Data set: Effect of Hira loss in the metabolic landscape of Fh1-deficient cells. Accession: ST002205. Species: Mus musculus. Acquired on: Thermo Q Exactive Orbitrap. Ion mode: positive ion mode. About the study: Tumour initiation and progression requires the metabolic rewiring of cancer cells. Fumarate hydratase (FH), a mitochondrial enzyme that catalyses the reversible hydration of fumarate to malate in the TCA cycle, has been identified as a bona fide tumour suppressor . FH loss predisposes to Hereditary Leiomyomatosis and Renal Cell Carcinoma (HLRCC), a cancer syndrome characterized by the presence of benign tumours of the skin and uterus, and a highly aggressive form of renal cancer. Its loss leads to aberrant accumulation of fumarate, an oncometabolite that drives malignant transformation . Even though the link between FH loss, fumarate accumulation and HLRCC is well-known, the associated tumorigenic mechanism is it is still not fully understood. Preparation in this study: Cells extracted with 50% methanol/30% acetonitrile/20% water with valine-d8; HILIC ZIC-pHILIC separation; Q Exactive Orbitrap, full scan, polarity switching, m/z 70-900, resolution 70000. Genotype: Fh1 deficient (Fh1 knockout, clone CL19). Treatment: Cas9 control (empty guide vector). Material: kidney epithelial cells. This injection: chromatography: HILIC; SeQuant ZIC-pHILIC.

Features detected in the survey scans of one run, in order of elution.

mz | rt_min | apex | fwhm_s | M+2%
270.148 | 1.82 | 6.0e5 | 19 | -
111.055 | 1.82 | 3.7e5 | 26 | -
122.096 | 1.82 | 2.2e5 | 5 | -
132.065 | 1.82 | 2.1e5 | 7 | -
537.165 | 1.82 | 2.1e5 | 10 | -
250.051 | 1.84 | 1.2e6 | 28 | -
218.138 | 1.84 | 1.0e6 | 9 | -
446.167 | 1.84 | 4.4e5 | 20 | -
644.559 | 1.84 | 2.6e5 | 15 | -
253.179 | 1.84 | 2.4e5 | 22 | -
181.026 | 1.86 | 4.7e5 | 23 | -
405.172 | 1.86 | 3.0e5 | 7 | -
171.076 | 1.86 | 2.7e5 | 8 | -
613.558 | 1.86 | 1.9e5 | 14 | -
369.383 | 1.88 | 2.7e5 | 29 | -
550.708 | 1.88 | 2.1e5 | 10 | -
200.092 | 1.88 | 2.0e5 | 5 | -
141.066 | 1.90 | 5.4e5 | 17 | -
215.070 | 1.90 | 4.2e5 | 22 | -
87.623 | 1.90 | 3.8e5 | 24 | -
657.253 | 1.90 | 3.2e5 | 15 | -
842.661 | 1.90 | 3.2e5 | 23 | -
262.164 | 1.90 | 2.8e5 | 12 | -
816.642 | 1.92 | 5.8e5 | 37 | -
84.620 | 1.92 | 5.4e5 | 16 | -
344.034 | 1.92 | 5.3e5 | 31 | -
275.103 | 1.92 | 3.8e5 | 22 | -
447.160 | 1.92 | 3.0e5 | 10 | -
784.618 | 1.92 | 2.2e5 | 15 | -
331.201 | 1.92 | 2.0e5 | 10 | -
115.123 | 1.94 | 2.7e5 | 19 | -
228.098 | 1.94 | 2.1e5 | 10 | -
253.154 | 1.96 | 2.6e5 | 20 | -
212.075 | 1.96 | 2.5e5 | 10 | -
219.097 | 1.98 | 1.2e6 | 16 | -
461.138 | 1.98 | 2.1e5 | 22 | -
775.638 | 1.99 | 2.3e5 | 56 | -
130.159 | 1.99 | 2.2e5 | 26 | -
149.117 | 1.99 | 2.1e5 | 22 | -
817.647 | 2.01 | 2.2e5 | 30 | -
174.112 | 2.03 | 2.2e5 | 26 | -
198.052 | 2.05 | 3.2e5 | 21 | -
222.052 | 2.05 | 2.6e5 | 19 | -
396.216 | 2.05 | 2.2e5 | 20 | -
332.331 | 2.07 | 6.4e5 | 22 | -
304.299 | 2.09 | 6.0e5 | 22 | -
208.133 | 2.09 | 2.1e5 | 37 | -
98.984 | 2.13 | 3.4e5 | 19 | -
118.086 | 2.17 | 2.1e6 | 16 | -
376.059 | 2.17 | 2.1e5 | 35 | -
486.280 | 2.21 | 2.0e5 | 47 | -
300.289 | 2.30 | 2.3e6 | 51 | -
282.279 | 2.32 | 4.4e5 | 52 | -
289.139 | 2.32 | 2.7e5 | 37 | -
198.185 | 2.34 | 1.9e5 | 78 | -
298.274 | 2.36 | 4.3e5 | 21 | -
250.988 | 2.36 | 3.5e5 | 54 | -
211.144 | 2.36 | 2.0e5 | 33 | -
414.259 | 2.38 | 7.7e5 | 26 | -
214.086 | 2.42 | 3.0e5 | 12 | -
218.211 | 2.44 | 6.5e5 | 14 | -
415.263 | 2.44 | 2.0e5 | 18 | -
177.055 | 2.46 | 2.2e5 | 21 | -
172.133 | 2.46 | 2.1e5 | 28 | -
230.117 | 2.46 | 1.9e5 | 21 | -
130.086 | 2.48 | 1.2e6 | 11 | -
285.180 | 2.50 | 9.0e5 | 25 | -
195.123 | 2.50 | 8.0e5 | 21 | -
429.278 | 2.50 | 5.7e5 | 47 | -
272.258 | 2.50 | 5.0e5 | 12 | -
271.165 | 2.50 | 3.5e5 | 61 | -
358.233 | 2.50 | 3.2e5 | 13 | -
432.280 | 2.50 | 3.0e5 | 30 | -
151.087 | 2.50 | 2.8e5 | 23 | -
243.149 | 2.50 | 2.8e5 | 38 | -
190.090 | 2.50 | 2.8e5 | 8 | -
191.128 | 2.50 | 2.3e5 | 34 | -
215.070 | 2.52 | 1.5e6 | 7 | -
207.124 | 2.52 | 1.5e6 | 22 | -
86.096 | 2.52 | 1.5e6 | 16 | -
288.144 | 2.52 | 1.0e6 | 14 | -
701.558 | 2.52 | 6.5e5 | 19 | -
336.180 | 2.52 | 6.4e5 | 28 | -
684.202 | 2.52 | 4.9e5 | 43 | 51
286.201 | 2.52 | 4.8e5 | 34 | -
316.175 | 2.52 | 4.6e5 | 15 | -
332.185 | 2.52 | 4.6e5 | 85 | -
331.201 | 2.52 | 4.0e5 | 21 | -
156.138 | 2.52 | 3.9e5 | 36 | -
239.148 | 2.52 | 3.7e5 | 22 | -
165.102 | 2.52 | 2.9e5 | 17 | -
181.026 | 2.52 | 2.9e5 | 8 | -
125.107 | 2.52 | 2.8e5 | 21 | -
294.133 | 2.52 | 2.6e5 | 29 | -
104.107 | 2.52 | 2.5e5 | 15 | -
251.175 | 2.52 | 2.5e5 | 20 | -
208.108 | 2.52 | 2.2e5 | 20 | -
438.378 | 2.52 | 2.1e5 | 38 | -
191.093 | 2.52 | 2.1e5 | 22 | -
295.150 | 2.52 | 2.0e5 | 31 | -
222.052 | 2.52 | 2.0e5 | 5 | -
144.077 | 2.52 | 1.9e5 | 15 | -
476.306 | 2.52 | 1.9e5 | 18 | -
251.185 | 2.54 | 1.1e6 | 101 | -
273.167 | 2.54 | 7.1e5 | 9 | -
297.159 | 2.54 | 5.1e5 | 34 | -
338.160 | 2.54 | 2.7e5 | 11 | -
536.165 | 2.56 | 1.7e6 | 10 | 28
313.175 | 2.56 | 1.3e6 | 16 | -
284.197 | 2.56 | 9.9e5 | 6 | -
610.183 | 2.56 | 9.0e5 | 24 | 36
365.206 | 2.56 | 8.8e5 | 40 | -
123.092 | 2.56 | 7.6e5 | 8 | -
151.123 | 2.56 | 7.1e5 | 9 | -
240.170 | 2.56 | 6.2e5 | 8 | -
151.032 | 2.56 | 6.0e5 | 6 | -
388.196 | 2.56 | 5.3e5 | 9 | -
230.140 | 2.56 | 4.7e5 | 20 | -
242.284 | 2.56 | 3.9e5 | 7 | -
675.542 | 2.56 | 3.8e5 | 13 | -
344.227 | 2.56 | 3.6e5 | 27 | -
370.186 | 2.56 | 2.9e5 | 9 | -
758.221 | 2.56 | 2.9e5 | 30 | -
272.149 | 2.56 | 2.8e5 | 13 | -
205.108 | 2.56 | 2.8e5 | 21 | -
223.169 | 2.56 | 2.2e5 | 15 | -
318.169 | 2.56 | 2.1e5 | 18 | -
151.096 | 2.58 | 1.5e6 | 6 | -
244.191 | 2.58 | 1.4e6 | 5 | -
813.683 | 2.58 | 1.2e6 | 13 | -
371.326 | 2.58 | 1.2e6 | 5 | -
256.165 | 2.58 | 6.0e5 | 7 | -
190.097 | 2.58 | 5.8e5 | 13 | -
193.134 | 2.58 | 5.8e5 | 13 | -
168.123 | 2.58 | 5.3e5 | 8 | -
480.344 | 2.58 | 4.7e5 | 5 | -
785.652 | 2.58 | 4.7e5 | 12 | -
254.150 | 2.58 | 4.4e5 | 5 | -
300.201 | 2.58 | 3.9e5 | 19 | -
689.558 | 2.58 | 3.7e5 | 15 | -
388.254 | 2.58 | 3.4e5 | 23 | -
421.233 | 2.58 | 2.7e5 | 20 | -
230.248 | 2.58 | 2.7e5 | 13 | -
227.091 | 2.58 | 2.0e5 | 9 | -
274.164 | 2.58 | 2.0e5 | 9 | -
134.081 | 2.60 | 1.9e6 | 5 | -
232.118 | 2.60 | 1.7e6 | 3 | -
482.360 | 2.60 | 1.7e6 | 5 | -
318.300 | 2.60 | 1.5e6 | 5 | -
244.133 | 2.60 | 1.3e6 | 5 | -
237.123 | 2.60 | 1.3e6 | 3 | -
226.180 | 2.60 | 1.3e6 | 5 | -
231.124 | 2.60 | 1.2e6 | 12 | -
214.253 | 2.60 | 1.2e6 | 5 | -
438.297 | 2.60 | 1.2e6 | 6 | -
260.128 | 2.60 | 1.0e6 | 7 | -
231.170 | 2.60 | 1.0e6 | 3 | -
122.096 | 2.60 | 9.9e5 | 5 | -
188.093 | 2.60 | 9.5e5 | 3 | -
244.118 | 2.60 | 8.3e5 | 10 | -
213.113 | 2.60 | 7.9e5 | 6 | -
127.087 | 2.60 | 7.7e5 | 6 | -
482.324 | 2.60 | 7.4e5 | 5 | -
466.329 | 2.60 | 7.2e5 | 5 | -
267.134 | 2.60 | 6.0e5 | 5 | -
180.102 | 2.60 | 5.6e5 | 12 | -
219.174 | 2.60 | 5.5e5 | 150 | -
100.076 | 2.60 | 5.4e5 | 6 | -
404.190 | 2.60 | 4.9e5 | 6 | -
314.180 | 2.60 | 4.8e5 | 10 | -
98.071 | 2.60 | 4.8e5 | 10 | -
225.123 | 2.60 | 4.5e5 | 7 | -
209.128 | 2.60 | 4.5e5 | 6 | -
295.165 | 2.60 | 4.2e5 | 3 | -
211.108 | 2.60 | 4.1e5 | 8 | -
246.133 | 2.60 | 4.1e5 | 7 | -
210.113 | 2.60 | 4.0e5 | 6 | -
316.284 | 2.60 | 4.0e5 | 5 | -
183.102 | 2.60 | 3.9e5 | 8 | -
227.175 | 2.60 | 3.7e5 | 5 | -
224.128 | 2.60 | 3.7e5 | 8 | -
97.076 | 2.60 | 3.5e5 | 5 | -
195.113 | 2.60 | 3.5e5 | 5 | -
196.097 | 2.60 | 2.8e5 | 7 | -
330.203 | 2.60 | 2.8e5 | 7 | -
320.170 | 2.60 | 2.4e5 | 8 | -
110.060 | 2.60 | 2.4e5 | 9 | -
264.143 | 2.60 | 2.4e5 | 9 | -
265.154 | 2.60 | 2.4e5 | 5 | -
331.186 | 2.60 | 2.4e5 | 10 | -
290.160 | 2.60 | 2.2e5 | 24 | -
240.123 | 2.60 | 2.2e5 | 9 | -
300.144 | 2.60 | 2.2e5 | 12 | -
308.196 | 2.60 | 2.1e5 | 41 | -
139.087 | 2.60 | 2.0e5 | 10 | -
167.093 | 2.62 | 2.2e6 | 3 | -
147.076 | 2.62 | 1.8e6 | 3 | -
219.134 | 2.62 | 1.5e6 | 5 | -
406.202 | 2.62 | 1.5e6 | 10 | -
304.285 | 2.62 | 1.2e6 | 5 | -
193.108 | 2.62 | 9.0e5 | 6 | -
157.097 | 2.62 | 8.4e5 | 7 | -
186.222 | 2.62 | 8.3e5 | 38 | -
161.092 | 2.62 | 8.3e5 | 7 | -
226.107 | 2.62 | 7.5e5 | 6 | -
342.373 | 2.62 | 6.5e5 | 5 | -
506.205 | 2.62 | 6.2e5 | 7 | -
198.112 | 2.62 | 6.0e5 | 6 | -
172.097 | 2.62 | 5.8e5 | 5 | -
112.076 | 2.62 | 5.5e5 | 7 | -
169.097 | 2.62 | 5.4e5 | 8 | -
372.347 | 2.62 | 5.1e5 | 8 | -
140.082 | 2.62 | 5.1e5 | 6 | -
144.065 | 2.62 | 4.9e5 | 7 | -
284.294 | 2.62 | 4.9e5 | 5 | -
242.138 | 2.62 | 4.8e5 | 5 | -
116.071 | 2.62 | 4.6e5 | 8 | -
136.062 | 2.62 | 4.6e5 | 8 | -
227.139 | 2.62 | 4.3e5 | 6 | -
400.378 | 2.62 | 4.2e5 | 6 | -
509.184 | 2.62 | 4.2e5 | 6 | -
272.185 | 2.62 | 3.5e5 | 7 | -
156.102 | 2.62 | 3.4e5 | 7 | -
299.160 | 2.62 | 2.8e5 | 15 | -
360.362 | 2.62 | 2.8e5 | 5 | -
110.071 | 2.62 | 2.8e5 | 7 | -
173.092 | 2.62 | 2.6e5 | 9 | -
245.149 | 2.62 | 2.6e5 | 5 | -
111.092 | 2.62 | 2.5e5 | 17 | -
181.097 | 2.62 | 2.5e5 | 5 | -
140.071 | 2.62 | 2.5e5 | 7 | -
243.134 | 2.62 | 2.5e5 | 23 | -
260.149 | 2.62 | 2.3e5 | 17 | -
186.112 | 2.62 | 2.0e5 | 24 | -
149.071 | 2.62 | 2.0e5 | 20 | -
142.123 | 2.62 | 1.9e5 | 38 | -
430.389 | 2.64 | 1.8e6 | 9 | -
146.027 | 2.64 | 1.7e6 | 5 | -
246.170 | 2.64 | 1.6e6 | 5 | -
139.050 | 2.64 | 1.6e6 | 5 | -
113.071 | 2.64 | 1.5e6 | 7 | -
121.040 | 2.64 | 1.2e6 | 3 | -
260.160 | 2.64 | 9.5e5 | 6 | -
158.081 | 2.64 | 7.8e5 | 9 | -
428.373 | 2.64 | 6.0e5 | 10 | -
168.113 | 2.64 | 5.8e5 | 10 | -
91.053 | 2.64 | 3.7e5 | 6 | -
261.159 | 2.64 | 3.3e5 | 14 | -
318.154 | 2.64 | 2.0e5 | 12 | -
134.060 | 2.65 | 2.2e6 | 3 | -
150.055 | 2.65 | 1.3e6 | 5 | -
138.055 | 2.65 | 6.0e5 | 6 | -
198.124 | 2.65 | 4.4e5 | 8 | -
280.121 | 2.65 | 4.0e5 | 8 | -
505.221 | 2.65 | 2.9e5 | 19 | -
124.039 | 2.65 | 2.1e5 | 5 | -
347.140 | 2.67 | 1.4e6 | 5 | -
171.078 | 2.67 | 8.5e5 | 6 | -
124.076 | 2.67 | 8.4e5 | 7 | -
196.077 | 2.67 | 7.6e5 | 6 | -
203.103 | 2.67 | 4.0e5 | 6 | -
274.054 | 2.67 | 3.6e5 | 6 | -
266.138 | 2.67 | 3.3e5 | 8 | -
126.066 | 2.67 | 2.5e5 | 7 | -
212.117 | 2.67 | 2.2e5 | 5 | -
284.331 | 2.67 | 2.0e5 | 8 | -
428.275 | 2.69 | 1.5e6 | 37 | -
219.097 | 2.69 | 1.3e6 | 34 | -
100.112 | 2.69 | 6.6e5 | 57 | -
157.170 | 2.69 | 5.4e5 | 76 | -
188.176 | 2.69 | 3.8e5 | 20 | -
91.054 | 2.69 | 3.6e5 | 6 | -
109.076 | 2.69 | 3.5e5 | 31 | -
117.091 | 2.69 | 2.4e5 | 9 | -
117.066 | 2.69 | 2.1e5 | 12 | -
238.165 | 2.69 | 1.9e5 | 8 | -
146.165 | 2.71 | 1.9e6 | 20 | -
402.357 | 2.71 | 1.8e6 | 14 | -
146.980 | 2.71 | 1.3e6 | 58 | -
323.174 | 2.71 | 4.0e5 | 28 | -
178.122 | 2.71 | 2.8e5 | 47 | -
358.050 | 2.71 | 2.3e5 | 23 | -
76.074 | 2.71 | 2.1e5 | 13 | -
224.092 | 2.71 | 2.0e5 | 26 | -
372.065 | 2.73 | 7.0e5 | 48 | -
369.351 | 2.73 | 3.4e5 | 21 | -
376.059 | 2.73 | 2.8e5 | 26 | -
142.097 | 2.73 | 2.5e5 | 8 | -
172.133 | 2.73 | 2.0e5 | 11 | -
377.145 | 2.75 | 2.9e5 | 8 | -
126.103 | 2.75 | 2.7e5 | 23 | -
212.112 | 2.79 | 2.9e5 | 23 | -
145.097 | 2.79 | 2.0e5 | 16 | -
156.077 | 2.81 | 2.4e5 | 22 | -
283.103 | 2.81 | 2.3e5 | 9 | -
151.061 | 2.81 | 2.3e5 | 7 | -
205.037 | 2.81 | 1.9e5 | 7 | -
216.066 | 2.81 | 1.9e5 | 31 | -
247.144 | 2.83 | 2.0e5 | 6 | -
147.168 | 2.83 | 1.9e5 | 6 | -
113.090 | 2.85 | 4.9e5 | 28 | -
96.064 | 2.85 | 3.2e5 | 28 | -
656.251 | 2.87 | 4.5e5 | 37 | -
115.123 | 2.87 | 1.9e5 | 22 | -
324.091 | 2.89 | 6.7e5 | 8 | -
405.199 | 2.89 | 6.0e5 | 40 | -
461.210 | 2.89 | 3.6e5 | 5 | -
241.079 | 2.89 | 3.0e5 | 13 | -
265.175 | 2.89 | 2.8e5 | 8 | -
323.182 | 2.89 | 2.3e5 | 8 | -
258.074 | 2.89 | 2.1e5 | 7 | -
406.222 | 2.89 | 1.9e5 | 17 | -
202.107 | 2.91 | 1.6e6 | 9 | -
453.187 | 2.91 | 1.5e6 | 8 | -
134.027 | 2.91 | 9.9e5 | 7 | -
309.326 | 2.91 | 7.5e5 | 31 | -
184.097 | 2.91 | 6.1e5 | 10 | -
221.115 | 2.91 | 4.0e5 | 8 | -
390.223 | 2.91 | 2.3e5 | 8 | -
150.112 | 2.93 | 2.0e6 | 13 | -
246.114 | 2.93 | 3.6e5 | 9 | -
90.055 | 2.93 | 3.6e5 | 9 | -
136.087 | 2.93 | 3.3e5 | 31 | -
175.108 | 2.93 | 2.7e5 | 15 | -
90.091 | 2.95 | 2.3e6 | 13 | -
88.076 | 2.95 | 2.1e6 | 37 | -
255.144 | 2.95 | 4.9e5 | 13 | -
94.065 | 2.95 | 2.1e5 | 10 | -
162.112 | 2.97 | 1.9e5 | 12 | -
268.104 | 2.99 | 1.2e6 | 9 | -
479.191 | 2.99 | 4.3e5 | 9 | -
251.077 | 3.00 | 5.2e5 | 8 | -
137.046 | 3.00 | 2.8e5 | 7 | -
182.056 | 3.02 | 3.9e5 | 7 | -
258.108 | 3.04 | 4.3e5 | 9 | -
88.112 | 3.04 | 3.2e5 | 33 | -
236.073 | 3.04 | 3.2e5 | 40 | -
125.107 | 3.04 | 2.9e5 | 49 | -
187.127 | 3.04 | 2.8e5 | 50 | -
282.298 | 3.04 | 2.8e5 | 30 | -
164.092 | 3.04 | 2.1e5 | 7 | -
180.077 | 3.04 | 1.9e5 | 9 | -
79.021 | 3.06 | 2.1e6 | 6 | -
315.158 | 3.06 | 1.5e6 | 36 | -
86.060 | 3.06 | 8.9e5 | 28 | -
409.174 | 3.06 | 8.1e5 | 8 | -
138.066 | 3.06 | 4.3e5 | 71 | -
112.050 | 3.06 | 3.6e5 | 9 | -
128.071 | 3.06 | 3.5e5 | 52 | -
486.280 | 3.06 | 3.4e5 | 36 | -
99.055 | 3.06 | 3.2e5 | 56 | -
146.081 | 3.08 | 9.8e5 | 12 | -
189.087 | 3.08 | 5.1e5 | 45 | -
205.118 | 3.08 | 2.4e5 | 15 | -
212.078 | 3.10 | 2.8e5 | 50 | -
185.092 | 3.10 | 2.5e5 | 66 | -
200.173 | 3.10 | 2.5e5 | 43 | -
174.992 | 3.10 | 2.1e5 | 47 | -
192.086 | 3.12 | 2.3e5 | 8 | -
171.076 | 3.14 | 9.8e5 | 14 | -
206.140 | 3.14 | 2.0e5 | 34 | -
79.021 | 3.16 | 2.3e6 | 13 | -
136.062 | 3.16 | 1.7e6 | 7 | -
281.295 | 3.16 | 1.1e6 | 35 | -
129.066 | 3.16 | 4.4e5 | 49 | -
205.143 | 3.16 | 3.8e5 | 70 | -
246.145 | 3.16 | 3.8e5 | 14 | -
126.066 | 3.16 | 3.3e5 | 19 | -
215.139 | 3.18 | 6.9e5 | 7 | -
98.984 | 3.18 | 3.4e5 | 6 | -
275.103 | 3.18 | 2.9e5 | 34 | -
271.274 | 3.20 | 2.1e5 | 12 | -
230.248 | 3.22 | 1.9e6 | 15 | -
114.055 | 3.22 | 2.3e5 | 21 | -
136.076 | 3.24 | 1.0e6 | 257 | -
241.154 | 3.26 | 1.4e6 | 102 | -
115.086 | 3.26 | 4.1e5 | 7 | -
132.065 | 3.26 | 3.3e5 | 13 | -
86.071 | 3.26 | 2.5e5 | 9 | -
496.276 | 3.28 | 4.6e5 | 10 | -
155.093 | 3.28 | 2.9e5 | 8 | -
440.066 | 3.28 | 2.8e5 | 6 | -
221.138 | 3.28 | 2.7e5 | 41 | -
352.197 | 3.28 | 2.3e5 | 8 | -
146.117 | 3.28 | 2.3e5 | 14 | -
442.064 | 3.28 | 2.3e5 | 8 | -
284.171 | 3.28 | 2.2e5 | 8 | -
115.063 | 3.30 | 2.1e6 | 8 | -
188.958 | 3.30 | 7.3e5 | 48 | -
229.154 | 3.30 | 4.9e5 | 10 | -
307.143 | 3.30 | 4.7e5 | 9 | -
136.048 | 3.30 | 3.2e5 | 10 | -
88.076 | 3.32 | 1.5e6 | 13 | -
158.118 | 3.32 | 7.7e5 | 12 | -
190.957 | 3.32 | 6.7e5 | 48 | -
98.984 | 3.32 | 3.6e5 | 13 | -
177.055 | 3.32 | 3.0e5 | 47 | -
148.060 | 3.32 | 2.2e5 | 8 | -
242.158 | 3.33 | 2.3e5 | 27 | -
199.180 | 3.33 | 2.0e5 | 45 | -
